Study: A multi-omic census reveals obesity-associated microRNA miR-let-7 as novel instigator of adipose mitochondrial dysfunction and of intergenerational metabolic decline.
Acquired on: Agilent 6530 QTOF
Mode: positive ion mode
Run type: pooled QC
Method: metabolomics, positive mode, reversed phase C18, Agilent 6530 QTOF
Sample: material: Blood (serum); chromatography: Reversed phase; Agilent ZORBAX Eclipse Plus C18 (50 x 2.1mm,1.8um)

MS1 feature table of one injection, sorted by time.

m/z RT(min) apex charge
175.0742 5.74 1.3e4 -
230.2474 5.74 3.5e3 -
224.1281 5.74 2.1e3 -
320.1864 5.78 8.6e3 -
140.0684 5.78 5.7e3 -
182.9841 5.82 5.1e3 -
200.2373 5.82 4.1e3 -
288.2886 5.82 3.9e3 -
136.0510 5.82 2.7e3 -
244.2612 5.82 2.6e3 -
223.1685 5.84 2.8e3 -
304.2838 5.85 5.2e3 -
114.0672 5.85 5.1e3 -
118.0867 5.85 3.7e3 -
276.1599 5.85 6.6e3 -
322.1453 5.85 2.3e3 -
214.2527 5.86 7.7e3 -
272.2588 5.86 6.8e3 -
89.5075 5.86 5.7e3 -
81.5212 5.86 2.2e3 -
391.2829 5.86 6.4e3 -
373.2714 5.86 3.2e3 -
106.0858 5.86 2.1e3 -
366.2801 5.89 6.3e3 -
320.1875 5.89 4.0e3 -
228.2687 5.91 1.5e5 1
616.1764 5.91 1.9e4 -
451.1970 5.91 3.6e3 -
537.1890 5.95 2.1e3 -
339.1773 5.99 5.0e3 -
603.1935 6.01 3.0e4 -
250.1772 6.01 1.4e4 -
619.1685 6.01 5.4e3 -
368.2087 6.01 2.5e3 -
647.2215 6.05 2.6e4 -
524.3686 6.05 2.3e3 -
227.1259 6.09 4.8e4 -
691.2465 6.09 1.1e4 -
87.0445 6.09 7.1e3 -
222.1693 6.09 5.8e3 -
272.2566 6.09 2.7e3 -
340.3570 6.13 1.1e4 1
247.1324 6.17 5.1e3 -
409.2313 6.17 2.6e3 -
256.3000 6.21 1.7e5 1
158.1534 6.25 3.5e4 -
342.3721 6.25 1.1e4 1
479.2259 6.25 5.7e3 -
257.3015 6.25 3.9e3 -
495.2015 6.25 2.8e3 -
558.4200 6.31 2.2e3 -
371.3267 6.31 1.5e4 -
279.1578 6.31 4.4e3 1
223.9889 6.31 2.5e3 -
298.3463 6.32 8.5e3 -
249.2063 6.32 6.0e3 -
351.2090 6.32 2.0e3 -
439.2073 6.36 3.6e3 1
172.1693 6.36 3.1e3 -
343.3750 6.36 2.2e3 -
380.2557 6.38 2.7e4 -
423.2348 6.38 1.2e4 1
402.2384 6.38 4.9e3 -
345.2272 6.38 2.8e3 -
418.2762 6.38 2.6e3 -
307.0960 6.38 2.3e3 -
487.1694 6.42 3.4e3 1
503.1460 6.42 2.0e3 -
149.0232 6.43 2.7e4 -
457.1583 6.43 1.3e4 1
332.3307 6.43 1.3e4 -
473.1325 6.43 7.5e3 -
452.2031 6.43 4.3e3 -
137.1326 6.43 3.3e3 -
526.3924 6.43 2.4e3 -
493.2400 6.43 2.2e3 1
482.3640 6.43 2.1e3 -
284.3301 6.47 8.3e3 -
326.3785 6.51 2.9e5 1
360.3381 6.51 6.5e3 1
382.2701 6.51 4.7e3 -
283.1895 6.55 3.6e3 -
121.0511 6.59 1.8e5 1
494.3235 6.59 1.0e4 -
337.2347 6.67 2.6e4 1
191.1795 6.67 6.4e3 -
338.2368 6.67 5.2e3 -
351.2129 6.67 2.3e3 1
485.1899 6.69 3.5e4 1
480.2351 6.69 2.0e4 1
501.1646 6.69 1.4e4 1
307.1884 6.73 2.8e4 -
302.2333 6.73 1.1e4 -
381.2601 6.73 6.6e3 -
217.1080 6.73 2.5e3 -
520.3396 6.77 8.7e4 -
104.1072 6.77 5.3e4 1
542.3217 6.77 2.7e4 1
544.3381 6.77 2.1e4 1
566.3225 6.77 7.0e3 -
395.2557 6.77 2.9e3 -
178.1221 6.77 1.9e3 -
147.0772 6.89 2.4e3 -
352.3388 6.89 2.1e3 -
804.4851 6.91 2.8e3 1
101.0752 6.92 1.2e4 -
315.1962 6.92 3.3e3 -
124.0870 6.92 2.1e3 -
327.0785 6.92 7.9e3 1
321.2179 6.92 1.9e3 -
371.2560 6.93 2.4e3 1
393.2458 6.93 5.0e3 1
319.2248 6.94 3.4e3 -
60.0456 6.94 6.6e3 -
90.5075 6.95 3.5e3 -
454.2920 6.95 3.0e3 -
243.1336 6.98 2.2e3 -
368.4245 7.00 3.4e4 1
325.2256 7.00 7.3e3 -
59.0610 7.00 3.7e3 -
243.1362 7.04 8.6e3 -
221.1524 7.04 2.3e3 -
313.2350 7.08 8.9e3 -
308.2788 7.08 5.8e3 -
291.2511 7.08 3.5e3 -
337.2274 7.08 2.0e3 -
357.2630 7.12 5.2e3 -
392.1668 7.12 2.4e3 -
329.2039 7.12 2.2e3 -
496.3401 7.16 7.9e4 1
104.1071 7.16 5.6e4 1
518.3213 7.16 3.2e4 1
335.2201 7.16 1.0e4 -
586.3125 7.16 4.6e3 -
330.2636 7.16 4.3e3 -
920.5606 7.20 2.2e3 -
831.4173 7.20 2.2e3 -
261.1345 7.20 1.9e3 -
383.2040 7.24 1.1e5 -
383.2054 7.26 3.8e5 -
361.2225 7.26 1.4e5 -
378.2490 7.26 5.3e4 -
396.3309 7.26 6.7e3 -
401.2868 7.26 5.3e3 -
144.9822 7.30 1.1e5 1
279.1590 7.30 3.1e4 -
103.9558 7.30 2.9e4 1
184.9855 7.30 8.4e3 -
186.9814 7.30 3.9e3 -
143.9596 7.30 3.4e3 -
410.3465 7.30 3.1e3 -
122.0925 7.34 3.6e3 -
366.3215 7.34 2.7e3 -
917.3998 7.34 2.0e3 1
901.4238 7.38 6.4e3 1
417.2975 7.38 3.4e3 -
896.4689 7.38 2.8e3 1
339.2709 7.38 2.1e3 -
379.2613 7.42 2.2e3 -
854.5833 7.45 1.0e4 1
522.3553 7.45 9.7e3 1
544.3387 7.45 4.4e3 1
766.5286 7.49 3.2e4 1
722.5041 7.49 2.2e4 1
810.5572 7.49 1.4e4 1
771.4865 7.49 1.0e4 1
815.5132 7.49 4.9e3 1
787.4590 7.49 4.3e3 -
678.4790 7.53 2.6e4 1
634.4522 7.53 1.8e4 1
766.5325 7.53 1.1e4 -
727.4595 7.53 6.0e3 -
639.4097 7.53 3.9e3 -
406.2041 7.53 3.8e3 -
684.4391 7.53 2.7e3 1
743.4326 7.53 2.5e3 -
472.3229 7.53 2.3e3 -
341.2838 7.53 2.3e3 -
546.4004 7.57 1.3e4 1
590.4255 7.57 1.3e4 1
507.3283 7.57 4.3e3 -
595.3803 7.57 3.9e3 -
639.4016 7.57 2.7e3 -
428.2980 7.57 2.2e3 -
502.3747 7.61 5.8e3 -
414.3210 7.61 4.7e3 -
100.1562 7.61 3.5e3 -
182.1903 7.61 2.6e3 -
800.4912 7.65 2.3e3 1
943.9921 7.69 8.8e3 1
899.4415 7.73 1.9e4 1
894.4857 7.73 1.2e4 1
915.4134 7.73 7.2e3 1
457.2733 7.77 9.7e3 -
130.1589 7.81 8.0e3 -
102.1278 7.85 2.5e4 1
429.3159 7.89 5.6e3 -
688.5154 7.89 3.7e3 -
257.3029 7.89 2.2e3 -
600.4685 7.93 6.6e3 -
